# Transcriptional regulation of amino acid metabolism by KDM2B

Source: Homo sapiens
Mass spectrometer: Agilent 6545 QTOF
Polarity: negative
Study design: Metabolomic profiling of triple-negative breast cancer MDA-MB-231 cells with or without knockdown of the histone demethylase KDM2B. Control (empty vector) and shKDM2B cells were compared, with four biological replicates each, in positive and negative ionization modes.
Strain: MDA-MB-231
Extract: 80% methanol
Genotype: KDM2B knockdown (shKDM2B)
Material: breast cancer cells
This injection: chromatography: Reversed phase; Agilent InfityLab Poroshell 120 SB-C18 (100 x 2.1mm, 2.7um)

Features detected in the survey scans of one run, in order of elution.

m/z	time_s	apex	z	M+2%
197.0558	220	4.3e4	-	-
360.1418	221	1.4e5	1	-
231.0442	221	1.2e5	1	-
185.0560	221	8.8e4	1	-
277.0860	221	6.4e4	-	-
293.0816	221	4.8e4	-	-
165.0204	222	1.1e5	-	-
417.1091	222	8.2e4	1	6
287.0341	222	7.0e4	-	-
438.1519	222	5.4e4	1	-
117.0179	222	1.1e5	-	-
114.0546	222	7.6e4	-	-
190.0170	222	2.7e5	-	-
235.9259	223	8.3e4	-	-
198.9355	224	1.2e5	-	-
202.1078	224	1.0e5	-	-
221.8511	224	6.7e4	-	-
190.9277	225	1.2e5	-	-
283.0686	225	8.7e4	-	-
160.8407	225	8.0e4	-	-
229.8817	225	4.0e4	-	-
233.0964	226	2.6e5	-	-
376.1186	226	1.3e5	1	-
358.1261	226	9.0e4	1	-
476.1457	226	4.3e4	1	-
140.9926	226	3.8e4	-	-
387.2248	227	7.7e4	1	-
481.1080	227	8.5e4	1	12
595.1502	227	3.8e4	1	-
245.1142	228	2.7e5	1	-
117.0542	229	3.6e5	-	-
175.0045	229	2.9e5	-	-
378.0981	229	2.8e5	1	3
161.0253	229	2.0e5	-	-
374.1569	229	6.6e4	1	-
209.0278	229	5.0e4	-	-
224.0268	229	3.7e4	-	-
217.0345	230	2.4e5	-	-
180.0657	230	2.1e5	-	-
190.0182	230	2.0e5	-	-
262.0379	230	1.5e5	-	-
100.0073	230	1.4e5	-	-
222.0300	230	1.3e5	-	-
203.0339	230	1.3e5	-	-
144.0338	230	1.2e5	-	-
351.1331	230	1.1e5	1	-
329.1503	230	1.1e5	1	-
263.0343	230	1.0e5	1	25
202.0375	230	9.3e4	-	-
210.0765	230	8.4e4	-	-
278.0817	230	8.2e4	-	-
234.0255	230	7.5e4	-	-
300.0467	230	6.4e4	-	-
212.0923	230	6.3e4	-	-
318.0097	230	5.4e4	1	-
248.0328	230	5.3e4	-	-
200.0477	230	5.1e4	-	-
277.0860	230	4.9e4	-	-
160.0289	230	4.8e4	-	-
231.0868	230	4.0e4	-	-
723.9790	230	4.0e4	1	-
320.1288	230	3.9e4	-	-
149.0058	230	3.8e4	-	-
214.0713	231	2.0e5	-	-
294.0298	231	1.8e5	1	-
189.0180	231	9.7e4	-	-
429.0764	231	8.5e4	1	27
188.0214	231	8.0e4	-	-
174.0081	231	7.3e4	-	-
196.0606	231	7.2e4	-	-
216.0380	231	4.9e4	-	-
190.9975	231	1.7e5	-	-
147.0286	231	1.7e5	-	-
235.0219	231	6.9e4	-	-
413.1037	231	6.0e4	1	-
316.1514	231	5.0e4	1	-
135.0094	231	4.5e4	-	-
474.0729	231	3.8e4	1	-
291.1024	231	1.5e5	1	5
244.1299	231	1.1e5	-	-
302.1355	231	9.7e4	1	-
187.0602	231	4.5e4	-	-
406.0483	231	4.1e4	1	-
310.0019	232	8.4e4	1	-
366.1308	232	4.6e4	1	-
190.0008	233	8.8e4	-	-
489.1295	234	2.6e5	1	3
235.0718	235	3.2e5	1	-
201.1235	235	4.8e4	-	-
258.1459	236	5.4e4	-	-
142.9950	236	5.0e4	-	-
330.1667	236	4.7e4	1	-
207.9306	237	4.8e4	-	-
201.8015	238	8.1e4	-	-
247.1119	240	2.4e5	-	-
198.9357	240	1.3e5	-	-
147.0096	240	1.2e5	-	-
235.9260	240	8.8e4	-	-
116.9271	240	1.2e5	-	-
221.8511	240	7.1e4	-	-
263.1073	240	7.1e4	-	-
188.9853	240	6.1e4	-	-
205.8391	240	5.0e4	-	-
331.1775	242	5.7e4	1	-
219.0769	243	7.6e4	-	-
463.1951	243	6.6e4	1	-
253.0962	243	6.0e4	-	-
241.0825	244	2.1e5	1	4
277.0597	244	1.5e5	-	-
279.0565	244	4.3e4	-	-
470.2260	245	4.5e4	1	-
330.1673	246	1.1e5	-	-
187.1080	246	5.0e4	-	-
280.1072	246	1.0e5	-	-
179.0340	246	7.2e4	-	-
293.1149	247	3.2e5	1	-
231.1350	247	5.7e4	-	-
541.1612	247	1.1e5	1	-
374.1570	247	1.1e5	1	-
306.0763	247	6.1e4	-	-
216.9807	248	2.1e5	-	-
173.0448	249	3.6e5	-	-
143.0701	249	2.1e5	-	-
362.1011	249	1.0e5	1	29
315.1119	249	4.7e4	1	-
259.1302	249	1.6e5	-	-
236.0922	249	1.0e5	-	-
317.0986	249	4.5e4	1	9
276.1455	250	1.5e5	1	-
188.0921	250	5.4e4	-	-
232.0281	250	4.5e4	-	-
230.0125	251	1.3e5	-	-
437.1684	252	2.3e5	1	3
178.9995	252	5.1e4	-	-
441.1622	253	8.3e4	1	-
309.1094	253	1.2e5	1	-
231.0443	253	7.7e4	-	-
185.0558	253	5.2e4	-	-
180.0325	254	1.2e5	-	-
294.0849	254	5.4e4	1	-
245.1142	255	3.2e5	1	-
346.1614	255	6.7e4	1	-
225.0877	255	1.5e5	1	-
447.2101	255	5.2e4	1	-
312.0948	257	6.6e4	1	-
489.1293	257	5.4e4	1	-
116.9271	257	1.2e5	-	-
237.1009	259	2.0e5	1	29
249.0624	259	1.5e5	1	-
259.0828	259	7.8e4	-	-
158.0810	259	7.6e4	-	-
355.0969	259	6.3e4	1	-
269.1121	259	1.3e5	1	-
702.3672	260	7.9e4	1	10
523.1683	260	4.6e4	1	-
116.0339	261	1.2e5	-	-
271.0859	261	6.5e4	1	29
233.0964	261	4.6e4	-	-
158.0135	262	4.8e4	-	-
481.1082	262	2.2e5	1	7
221.0925	263	1.4e5	1	-
352.0642	263	9.1e4	-	-
207.8361	264	4.5e4	-	-
258.1459	264	2.1e5	1	-
236.0594	264	1.2e5	-	-
316.1514	264	4.2e4	1	-
218.0304	265	1.4e5	-	-
219.0268	265	1.1e5	-	-
263.0343	265	9.3e4	-	-
267.1115	265	6.7e4	1	37
252.0541	265	5.6e4	-	-
306.0447	265	4.6e4	-	-
567.9151	266	1.3e5	-	-
432.1083	266	1.1e5	1	3
318.1093	267	6.4e4	1	-
179.8408	267	3.6e4	-	-
223.8484	267	7.0e4	-	-
235.0218	267	4.3e4	-	-
229.8818	268	4.3e4	-	-
177.8438	269	3.9e4	-	-
491.1830	269	5.6e4	1	-
117.0179	271	1.3e5	-	-
295.1062	271	5.6e4	-	-
161.0443	271	9.9e4	-	-
447.2094	271	6.8e4	-	-
193.0157	271	6.6e4	-	-
500.2223	271	4.2e4	-	-
478.2409	272	2.2e5	1	-
165.0204	272	1.3e5	-	-
163.0409	272	1.1e5	-	-
404.9407	272	1.1e5	1	82
280.0760	272	9.9e4	-	-
318.0284	272	9.6e4	-	-
289.0582	272	9.1e4	-	-
348.0615	272	8.9e4	-	-
288.1067	272	8.0e4	-	-
301.1085	272	7.9e4	-	-
306.9916	272	4.6e4	-	-
206.0451	272	4.6e4	-	-
308.0987	272	4.3e4	-	-
358.1099	272	4.0e4	-	-
316.0795	273	3.7e5	-	-
146.0811	273	3.6e5	-	-
281.0992	273	3.6e5	-	-
332.0966	273	3.4e5	1	-
276.0618	273	3.3e5	1	31
459.1957	273	2.9e5	1	-
302.1056	273	2.5e5	1	13
445.1992	273	2.0e5	-	-
88.0388	273	1.8e5	-	-
342.9679	273	1.5e5	1	63
243.1028	273	1.3e5	-	-
382.9383	273	1.3e5	-	-
344.1467	273	1.1e5	1	-
264.1087	273	8.7e4	-	-
471.1964	273	7.0e4	-	-
444.2030	273	6.5e4	-	-
331.1173	273	6.1e4	-	-
320.1154	273	5.9e4	1	-
226.0883	273	5.4e4	-	-
231.0868	273	5.2e4	-	-
193.8146	273	4.7e4	-	-
470.1990	273	4.0e4	-	-
464.2251	273	1.6e5	1	-
652.2124	273	5.9e4	1	-
290.1052	273	4.2e4	1	-
317.0198	273	4.2e4	-	-
227.1031	274	2.3e5	1	-
130.0859	275	9.2e4	-	-
161.0253	275	1.0e5	-	-
267.0958	275	4.0e4	-	-
360.0868	276	5.6e4	1	-
146.0255	277	6.5e4	-	-
279.0840	278	5.9e4	-	-
380.1831	278	1.4e5	1	3
491.1830	280	9.4e4	1	-
231.0443	281	1.7e5	1	-
357.0888	281	7.5e4	-	-
185.0559	281	7.4e4	-	-
330.1669	281	5.5e4	1	-
197.0558	281	4.3e4	-	-
229.1555	282	7.5e4	1	-
303.0652	282	6.1e4	-	-
259.0485	282	4.1e4	-	-
179.8408	282	3.7e4	-	-
233.0965	284	3.2e5	-	-
481.1080	284	1.4e5	1	8
177.8438	285	4.0e4	-	-
536.2368	285	3.9e4	1	-
467.1105	285	7.5e4	1	-
194.0347	286	1.7e5	-	-
176.0368	287	2.3e5	-	-
229.8818	287	4.9e4	-	-
259.0485	287	4.1e4	-	-
437.1684	287	3.8e4	1	-
102.9553	288	1.1e5	-	-
221.8511	288	7.7e4	1	90
92.9266	288	7.1e4	-	-
192.0330	288	5.9e4	-	-
147.0095	290	9.5e4	-	-
204.0872	290	3.1e5	-	-
170.8321	291	6.1e4	-	-
258.1459	292	1.9e5	-	-
305.0808	293	1.6e5	-	-
321.0762	293	3.9e4	-	-
236.0926	294	1.5e5	1	-
162.8380	294	9.8e4	-	-
160.8408	294	9.7e4	-	-
314.0916	294	3.8e4	-	-
133.0301	294	9.2e4	-	-
146.9373	294	8.7e4	-	-
232.0645	295	1.4e5	-	-
154.0863	295	8.1e4	-	-
382.1011	296	9.6e4	1	-
161.0253	296	7.9e4	-	-
502.2523	296	2.7e5	1	5
204.0167	296	1.2e5	-	-
390.1338	297	4.2e4	1	-
168.8352	297	3.8e4	-	-
116.9271	298	1.2e5	-	-
143.0701	299	1.7e5	-	-
585.3269	299	7.6e4	1	-
434.2140	299	6.1e4	1	-
421.1724	299	3.8e4	1	-
187.0602	300	1.6e5	-	-
360.1418	300	4.6e4	-	-
333.0403	300	1.0e5	1	-
429.1544	301	2.7e5	1	4
116.0491	301	1.6e5	-	-
365.1360	301	1.4e5	1	-
190.0181	301	1.3e5	-	-
147.0286	301	1.1e5	-	-
301.0600	301	7.3e4	-	-
287.0446	301	5.2e4	-	-
142.0650	301	5.0e4	-	-
261.0415	302	3.5e5	-	-
231.0868	302	1.2e5	-	-
221.0924	302	1.1e5	1	-
144.0654	302	9.5e4	-	-
161.0446	302	9.2e4	-	-
349.0135	302	8.9e4	1	13
243.0446	302	8.1e4	1	-
189.0179	302	7.2e4	-	-
220.0292	302	6.9e4	-	-
188.0216	302	6.1e4	-	-
209.0273	302	5.5e4	-	-
401.1118	302	4.3e4	1	28
491.1259	302	4.1e4	1	-
235.0220	303	7.6e4	-	-
176.0362	304	1.0e5	-	-
144.0338	304	7.3e4	-	-
364.1521	305	9.1e4	-	-
130.0497	305	3.8e4	-	-
268.0829	305	6.3e4	-	-
291.1024	306	5.6e4	-	-
293.1507	306	1.6e5	1	-
401.1684	306	5.0e4	1	-
534.2313	306	4.7e4	1	-
225.9986	306	4.2e4	-	-
145.0301	307	2.6e5	-	-
195.8101	308	3.2e5	-	-
161.0446	308	8.0e4	-	-
223.8484	308	6.0e4	-	-
229.8818	308	4.1e4	-	-
229.1555	309	3.1e5	1	-
176.0244	309	1.0e5	-	-
305.0492	310	6.7e4	-	-
199.8043	310	2.0e5	-	-
201.8015	311	4.3e4	-	-
232.0644	311	1.2e5	-	-
345.1784	312	1.8e5	1	-
390.1339	312	7.6e4	1	-
156.0654	312	3.9e4	-	-
177.8438	312	3.7e4	-	-
249.0380	313	6.4e4	1	-
171.0112	314	6.8e4	-	-
355.0968	315	9.1e4	-	-
318.1671	315	4.5e4	-	-
301.0962	315	5.1e4	-	-
504.2143	316	6.2e4	1	-
221.8511	317	5.9e4	-	-
158.0811	317	1.5e5	-	-
319.0962	318	7.4e4	-	-
693.7256	318	5.8e4	2	-
227.1031	319	1.9e5	1	-
99.0436	319	1.7e5	-	-
176.0245	319	8.9e4	-	-
143.0338	319	6.3e4	-	-
174.0081	319	4.0e4	-	-
127.0388	319	3.8e4	-	-
117.0179	320	1.2e5	-	-
346.1614	321	5.6e4	1	-
487.2522	321	4.1e4	1	-
315.0958	322	5.6e4	-	-
329.0910	322	3.8e4	-	-
157.0497	322	1.7e5	-	-
302.1354	323	5.1e4	-	-
142.0497	323	3.7e4	-	-
422.1931	324	2.6e5	1	3
188.0377	324	1.0e5	-	-
206.0487	324	8.8e4	-	-
542.2613	324	4.5e4	1	-
116.9271	325	1.2e5	-	-
135.0093	326	4.3e4	-	-
308.1348	327	4.3e4	-	-
330.1671	328	1.1e5	1	-
300.1935	328	3.9e4	1	-
411.1891	328	7.1e4	1	-
320.1179	329	5.4e4	-	-
291.1009	329	1.3e5	-	-
130.0160	329	4.0e4	-	-
168.8352	330	4.1e4	-	-
411.1482	331	8.1e4	-	-
144.0654	332	2.6e5	-	-
250.0754	335	6.6e4	-	-
388.1730	335	4.9e4	1	-
98.0597	335	3.0e5	-	-
158.0810	335	2.4e5	-	-
300.9038	335	1.5e5	1	62
265.1328	335	1.3e5	1	-
178.0335	335	1.1e5	-	-
244.0258	335	5.2e4	-	-
297.1433	335	4.1e4	1	-
171.0653	336	5.5e4	-	-
267.0813	337	2.3e5	1	-
464.6875	337	4.2e4	2	-
296.0823	339	1.2e5	1	-
130.0159	339	4.2e4	-	-
215.0556	339	4.1e4	-	-
290.1145	340	5.5e4	-	-
188.0216	340	5.0e4	-	-
144.0654	341	2.1e5	-	-
293.1507	341	9.6e4	1	-
233.0300	341	4.2e4	-	-
137.0232	342	9.1e4	-	-
279.0984	342	4.2e4	-	-
427.1237	343	6.3e4	2	-
235.0220	343	7.1e4	-	-
176.0243	343	6.4e4	-	-
500.2059	344	8.3e4	2	-
